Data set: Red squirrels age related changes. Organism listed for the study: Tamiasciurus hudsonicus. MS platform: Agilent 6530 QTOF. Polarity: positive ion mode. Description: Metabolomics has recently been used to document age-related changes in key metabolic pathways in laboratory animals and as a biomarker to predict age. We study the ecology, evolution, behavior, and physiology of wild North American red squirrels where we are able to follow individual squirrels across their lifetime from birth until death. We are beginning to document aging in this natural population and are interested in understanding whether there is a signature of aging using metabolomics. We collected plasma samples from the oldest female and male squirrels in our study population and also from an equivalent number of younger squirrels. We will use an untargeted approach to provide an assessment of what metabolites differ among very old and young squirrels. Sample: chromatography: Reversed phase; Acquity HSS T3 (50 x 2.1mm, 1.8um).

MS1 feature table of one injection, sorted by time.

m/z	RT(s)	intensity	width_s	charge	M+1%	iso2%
311.163	1361	1.4e4	5	2	41	-
289.650	1361	5.6e3	5	-	-	-
626.297	1361	4.8e3	4	-	-	-
813.011	1361	4.6e3	4	2	77	-
810.517	1361	3.5e3	2	2	86	-
814.011	1362	1.4e4	4	2	87	-
551.834	1362	4.1e3	4	-	-	-
290.649	1363	2.1e4	4	2	31	-
291.648	1363	8.6e3	5	2	36	-
809.037	1363	5.9e3	4	-	-	-
608.329	1363	4.6e3	3	-	-	-
548.831	1363	4.6e3	4	1	41	-
784.005	1363	3.5e3	3	2	102	-
619.295	1363	9.1e3	5	1	50	-
622.411	1363	5.9e3	4	-	-	-
809.548	1363	3.9e3	5	-	-	-
433.784	1364	2.2e4	3	2	51	-
638.609	1364	1.5e4	3	1	45	-
445.784	1364	1.2e4	2	1	20	-
367.196	1364	7.2e3	3	-	-	-
385.168	1364	7.1e3	2	-	-	-
399.327	1364	3.9e3	4	-	-	-
346.275	1364	3.4e3	2	-	-	-
664.626	1364	2.1e4	3	1	45	-
343.195	1364	1.9e4	3	-	-	-
351.235	1364	1.8e4	3	-	-	-
363.168	1364	1.1e4	2	-	-	-
459.810	1364	8.7e3	3	2	60	-
327.230	1364	5.3e3	3	-	-	-
359.168	1364	4.6e3	3	-	-	-
866.554	1364	3.7e3	2	1	69	-
896.572	1364	3.5e3	4	-	-	-
221.154	1364	3.5e3	4	-	-	-
623.434	1365	1.3e4	2	1	43	-
335.255	1365	1.2e4	4	1	22	-
550.626	1365	1.2e4	4	1	45	-
287.237	1365	1.1e4	3	-	-	-
604.316	1365	8.8e3	3	-	-	-
872.573	1365	5.6e3	4	1	71	42
716.454	1365	4.5e3	4	-	-	-
717.464	1365	4.4e3	4	-	-	-
409.330	1365	4.3e3	4	-	-	-
400.172	1365	3.5e3	2	-	-	-
715.453	1365	3.2e3	3	-	-	-
531.368	1365	2.1e4	3	1	39	-
339.288	1365	1.7e4	3	1	22	-
530.368	1365	1.6e4	4	-	-	-
691.317	1365	1.4e4	3	1	42	-
363.294	1365	1.3e4	4	-	-	-
385.277	1365	1.1e4	3	-	-	-
374.326	1365	8.6e3	3	-	-	-
693.460	1365	7.4e3	2	-	-	-
688.434	1365	6.7e3	3	-	-	-
349.220	1365	6.6e3	4	-	-	-
848.575	1365	5.8e3	4	-	-	-
529.362	1365	5.3e3	5	-	-	-
365.270	1365	4.8e3	4	-	-	-
842.556	1365	4.5e3	3	-	-	-
313.273	1365	4.0e3	3	-	-	-
884.544	1365	3.9e3	7	1	61	72
451.350	1365	3.6e3	5	-	-	-
606.315	1365	3.5e3	3	-	-	-
714.443	1365	3.3e3	4	-	-	-
831.555	1365	3.1e3	5	-	-	-
443.314	1366	2.0e4	5	1	28	-
519.385	1366	1.9e4	3	-	-	-
309.241	1366	1.8e4	3	1	23	-
575.415	1366	1.5e4	4	-	-	-
542.385	1366	1.4e4	5	-	-	-
698.441	1366	1.2e4	2	-	-	-
503.364	1366	1.1e4	3	-	-	-
263.237	1366	1.0e4	4	-	-	-
675.478	1366	8.9e3	3	-	-	-
475.346	1366	8.3e3	5	1	34	-
520.380	1366	8.0e3	3	-	-	-
493.378	1366	8.0e3	6	-	-	-
285.223	1366	7.8e3	2	-	-	-
677.472	1366	7.0e3	3	-	-	-
481.353	1366	6.1e3	3	-	-	-
421.332	1366	6.1e3	3	-	-	-
435.328	1366	5.5e3	3	-	-	-
607.448	1366	5.5e3	9	-	-	-
582.439	1366	5.4e3	2	-	-	-
610.413	1366	5.2e3	3	-	-	-
419.320	1366	5.2e3	6	-	-	-
674.439	1366	5.2e3	4	-	-	-
502.370	1366	5.1e3	5	-	-	-
523.396	1366	4.8e3	3	-	-	-
686.439	1366	4.6e3	7	-	-	-
618.469	1366	4.6e3	4	-	-	-
658.417	1366	4.1e3	3	-	-	-
853.555	1366	4.0e3	3	-	-	-
437.334	1366	3.7e3	4	-	-	-
730.467	1366	3.7e3	4	-	-	-
377.304	1366	3.4e3	2	-	-	-
443.209	1366	3.3e3	3	-	-	-
666.440	1366	3.1e3	4	-	-	-
267.266	1366	3.1e3	2	-	-	-
707.491	1366	3.0e3	5	-	-	-
571.390	1366	3.0e3	2	-	-	-
